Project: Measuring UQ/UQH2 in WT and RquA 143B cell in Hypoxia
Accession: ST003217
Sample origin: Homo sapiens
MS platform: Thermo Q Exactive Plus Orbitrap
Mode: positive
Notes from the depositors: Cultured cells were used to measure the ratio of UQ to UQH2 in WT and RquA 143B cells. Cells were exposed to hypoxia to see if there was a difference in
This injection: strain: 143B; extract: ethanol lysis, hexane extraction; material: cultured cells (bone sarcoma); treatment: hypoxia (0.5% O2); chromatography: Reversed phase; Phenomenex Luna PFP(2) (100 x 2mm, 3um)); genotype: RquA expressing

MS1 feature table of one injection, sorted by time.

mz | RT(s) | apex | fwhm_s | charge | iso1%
805.581 | 334 | 3.4e4 | 11 | - | -
791.647 | 335 | 3.6e4 | 1 | - | -
662.678 | 336 | 9.8e4 | 10 | - | -
629.639 | 337 | 1.1e5 | 93 | - | -
608.574 | 337 | 4.8e4 | 11 | - | -
624.614 | 337 | 3.6e4 | 18 | - | -
700.659 | 337 | 1.5e5 | 5 | 1 | 46
870.686 | 337 | 1.2e5 | 4 | - | -
791.627 | 337 | 3.9e4 | 23 | - | -
750.646 | 337 | 3.5e4 | 6 | - | -
871.694 | 337 | 8.7e4 | 5 | 1 | 38
698.552 | 337 | 4.4e4 | 4 | 1 | 56
779.557 | 337 | 4.3e4 | 2 | - | -
886.644 | 338 | 8.9e4 | 3 | 1 | 67
642.658 | 338 | 8.1e4 | 83 | 1 | 49
776.659 | 338 | 7.9e4 | 7 | - | -
656.503 | 338 | 5.7e4 | 3 | 1 | 64
848.353 | 338 | 5.4e4 | 4 | 1 | 61
849.032 | 338 | 4.6e4 | 3 | 1 | 62
862.642 | 338 | 4.5e4 | 6 | - | -
896.890 | 338 | 4.2e4 | 6 | - | -
704.580 | 338 | 4.2e4 | 5 | - | -
865.674 | 338 | 4.1e4 | 4 | - | -
889.693 | 338 | 4.1e4 | 11 | - | -
848.423 | 338 | 3.8e4 | 3 | 1 | 81
861.674 | 338 | 3.5e4 | 7 | - | -
805.587 | 338 | 3.5e4 | 8 | - | -
819.592 | 338 | 3.5e4 | 7 | - | -
644.503 | 338 | 4.6e4 | 4 | - | -
803.670 | 338 | 3.6e4 | 13 | - | -
644.633 | 339 | 3.9e4 | 11 | - | -
603.530 | 339 | 3.8e4 | 15 | - | -
908.536 | 340 | 3.5e4 | 4 | 1 | 56
776.636 | 340 | 6.8e4 | 2 | - | -
602.613 | 340 | 4.8e4 | 3 | - | -
892.557 | 340 | 1.6e5 | 4 | 1 | 62
894.559 | 341 | 5.1e4 | 4 | 1 | 49
890.673 | 341 | 3.6e4 | 10 | - | -
602.622 | 342 | 4.4e4 | 1 | - | -
608.578 | 343 | 3.6e4 | 4 | - | -
840.548 | 344 | 5.9e4 | 3 | 1 | 65
763.218 | 344 | 8.5e4 | 5 | - | -
851.694 | 345 | 3.9e4 | 27 | - | -
852.697 | 345 | 4.4e4 | 7 | - | -
866.674 | 345 | 3.6e4 | 58 | - | -
709.548 | 345 | 5.7e4 | 5 | 1 | 52
764.223 | 345 | 3.5e4 | 5 | - | -
813.606 | 346 | 5.3e4 | 12 | - | -
611.520 | 347 | 4.2e4 | 2 | - | -
844.688 | 348 | 4.4e4 | 16 | - | -
776.637 | 348 | 7.3e4 | 37 | - | -
638.650 | 348 | 4.4e4 | 11 | - | -
819.585 | 348 | 3.8e4 | 9 | - | -
610.516 | 348 | 8.1e4 | 3 | - | -
723.511 | 349 | 9.7e4 | 70 | - | -
602.625 | 349 | 5.4e4 | 29 | - | -
892.692 | 349 | 3.6e4 | 8 | 1 | 71
818.581 | 349 | 7.7e4 | 84 | - | -
779.569 | 349 | 4.9e4 | 42 | - | -
813.614 | 350 | 5.6e4 | 34 | - | -
826.543 | 350 | 4.0e4 | 10 | - | -
846.656 | 350 | 3.9e4 | 2 | - | -
680.692 | 350 | 6.2e4 | 9 | - | -
705.595 | 351 | 5.2e4 | 66 | - | -
646.647 | 352 | 4.0e4 | 3 | - | -
865.678 | 352 | 3.7e4 | 3 | - | -
805.586 | 352 | 3.5e4 | 26 | - | -
799.633 | 352 | 3.7e4 | 2 | - | -
835.600 | 352 | 6.7e4 | 56 | - | -
819.593 | 353 | 3.5e4 | 2 | - | -
885.671 | 353 | 3.6e4 | 5 | 1 | 71
880.726 | 354 | 6.1e4 | 5 | 1 | 66
605.546 | 354 | 4.0e4 | 35 | - | -
846.650 | 354 | 3.8e4 | 7 | - | -
803.672 | 355 | 3.7e4 | 28 | - | -
799.655 | 355 | 4.1e4 | 2 | - | -
819.586 | 355 | 4.0e4 | 23 | - | -
790.618 | 355 | 1.4e5 | 2 | - | -
864.670 | 355 | 7.5e4 | 21 | 1 | 46
704.581 | 355 | 4.5e4 | 34 | - | -
638.648 | 355 | 4.0e4 | 6 | - | -
790.642 | 357 | 1.5e5 | 1 | - | -
800.640 | 357 | 4.8e4 | 1 | - | -
922.782 | 359 | 6.1e4 | 6 | 1 | 75
927.738 | 359 | 4.4e4 | 6 | 1 | 73
790.622 | 359 | 1.3e5 | 24 | - | -
686.555 | 359 | 4.3e4 | 6 | - | -
862.636 | 360 | 4.6e4 | 15 | - | -
832.572 | 360 | 4.6e4 | 66 | 1 | 65
799.633 | 360 | 4.0e4 | 7 | - | -
826.548 | 360 | 3.8e4 | 1 | - | -
685.554 | 360 | 6.5e4 | 6 | - | -
896.724 | 361 | 3.7e4 | 6 | - | -
638.637 | 362 | 3.8e4 | 2 | - | -
740.539 | 362 | 4.8e4 | 67 | - | -
862.684 | 362 | 3.7e4 | 2 | - | -
640.634 | 363 | 5.7e4 | 2 | - | -
767.581 | 364 | 3.7e4 | 1 | - | -
864.697 | 364 | 6.0e4 | 2 | - | -
640.650 | 365 | 7.2e4 | 1 | - | -
862.648 | 365 | 3.5e4 | 1 | - | -
640.634 | 365 | 6.6e4 | 3 | - | -
844.689 | 366 | 3.8e4 | 4 | - | -
825.672 | 367 | 5.4e4 | 25 | - | -
641.636 | 367 | 3.7e4 | 19 | - | -
893.699 | 367 | 3.6e4 | 21 | - | -
799.668 | 367 | 5.0e4 | 10 | - | -
892.688 | 367 | 3.7e4 | 17 | - | -
724.514 | 368 | 4.0e4 | 44 | - | -
617.645 | 368 | 5.9e4 | 49 | - | -
608.569 | 368 | 5.8e4 | 22 | 1 | 46
862.636 | 368 | 4.8e4 | 22 | - | -
852.698 | 368 | 4.5e4 | 32 | - | -
844.661 | 368 | 3.9e4 | 2 | - | -
716.536 | 368 | 3.7e4 | 3 | - | -
800.668 | 369 | 4.3e4 | 1 | - | -
800.645 | 370 | 4.6e4 | 2 | 1 | 59
700.517 | 372 | 3.7e4 | 13 | - | -
799.637 | 374 | 3.7e4 | 3 | - | -
844.688 | 375 | 3.5e4 | 3 | - | -
846.659 | 375 | 4.1e4 | 3 | - | -
800.660 | 375 | 4.9e4 | 7 | - | -
916.753 | 375 | 8.8e4 | 5 | 1 | 75
687.566 | 375 | 5.7e4 | 6 | - | -
891.704 | 375 | 3.8e4 | 2 | - | -
819.585 | 375 | 3.5e4 | 2 | - | -
636.598 | 376 | 3.4e4 | 3 | - | -
891.696 | 376 | 3.9e4 | 9 | - | -
640.632 | 378 | 8.2e4 | 8 | - | -
798.649 | 379 | 8.5e4 | 7 | - | -
891.705 | 379 | 3.6e4 | 5 | - | -
800.635 | 380 | 5.0e4 | 2 | 1 | 47
844.688 | 380 | 3.5e4 | 3 | - | -
636.581 | 380 | 3.7e4 | 6 | - | -
668.620 | 382 | 6.6e4 | 31 | - | -
844.659 | 384 | 3.5e4 | 2 | - | -
641.651 | 384 | 3.4e4 | 2 | - | -
640.632 | 384 | 5.7e4 | 1 | - | -
791.520 | 386 | 5.4e4 | 5 | - | -
776.660 | 386 | 5.8e4 | 3 | - | -
800.636 | 386 | 4.3e4 | 4 | - | -
813.624 | 386 | 3.9e4 | 14 | - | -
880.633 | 386 | 3.6e4 | 3 | - | -
800.659 | 386 | 4.3e4 | 21 | - | -
791.543 | 386 | 4.5e4 | 2 | - | -
696.651 | 386 | 4.2e4 | 28 | - | -
776.637 | 386 | 4.7e4 | 1 | - | -
798.649 | 387 | 6.9e4 | 2 | - | -
624.611 | 387 | 4.8e4 | 43 | 1 | 50
776.636 | 389 | 4.9e4 | 5 | - | -
666.638 | 390 | 9.3e4 | 27 | - | -
798.650 | 390 | 6.3e4 | 2 | - | -
879.606 | 390 | 5.1e4 | 3 | - | -
848.657 | 390 | 5.0e4 | 2 | - | -
740.539 | 390 | 3.5e4 | 9 | - | -
776.659 | 390 | 5.4e4 | 2 | - | -
667.641 | 391 | 4.4e4 | 26 | - | -
636.582 | 391 | 3.6e4 | 4 | - | -
849.664 | 391 | 4.1e4 | 2 | - | -
895.713 | 392 | 4.5e4 | 10 | - | -
874.797 | 392 | 4.2e4 | 7 | - | -
864.666 | 392 | 3.7e4 | 1 | - | -
854.723 | 393 | 6.0e4 | 7 | - | -
869.696 | 393 | 4.9e4 | 7 | - | -
848.773 | 394 | 4.0e4 | 5 | - | -
853.723 | 394 | 9.1e4 | 7 | - | -
640.642 | 394 | 8.8e4 | 61 | - | -
870.692 | 394 | 5.8e4 | 55 | - | -
776.636 | 394 | 5.0e4 | 5 | - | -
846.671 | 394 | 4.4e4 | 24 | - | -
641.647 | 395 | 4.1e4 | 61 | - | -
844.693 | 395 | 4.4e4 | 14 | - | -
843.690 | 395 | 5.0e4 | 7 | - | -
776.658 | 395 | 5.3e4 | 1 | - | -
800.633 | 395 | 4.0e4 | 3 | - | -
848.670 | 395 | 3.6e4 | 1 | - | -
905.753 | 395 | 3.6e4 | 10 | - | -
836.239 | 396 | 1.5e5 | 7 | - | -
639.612 | 396 | 6.7e4 | 30 | - | -
798.649 | 396 | 6.2e4 | 1 | - | -
849.672 | 396 | 3.7e4 | 5 | - | -
827.710 | 396 | 9.7e4 | 6 | 1 | 59
664.618 | 396 | 4.7e4 | 26 | 1 | 52
837.237 | 396 | 5.8e4 | 8 | 1 | 42
822.758 | 396 | 4.6e4 | 2 | - | -
638.607 | 397 | 1.3e5 | 30 | - | -
879.615 | 397 | 5.6e4 | 9 | - | -
798.649 | 398 | 6.2e4 | 4 | - | -
864.665 | 398 | 4.2e4 | 33 | - | -
740.538 | 398 | 3.4e4 | 7 | 1 | 60
798.627 | 398 | 6.3e4 | 3 | - | -
880.620 | 398 | 3.8e4 | 7 | - | -
813.632 | 399 | 3.6e4 | 7 | - | -
776.659 | 399 | 5.4e4 | 3 | - | -
835.604 | 400 | 4.4e4 | 2 | - | -
801.698 | 400 | 3.9e4 | 5 | - | -
798.627 | 401 | 5.9e4 | 1 | - | -
776.636 | 401 | 4.0e4 | 2 | - | -
798.649 | 403 | 5.7e4 | 1 | - | -
776.635 | 403 | 4.6e4 | 3 | - | -
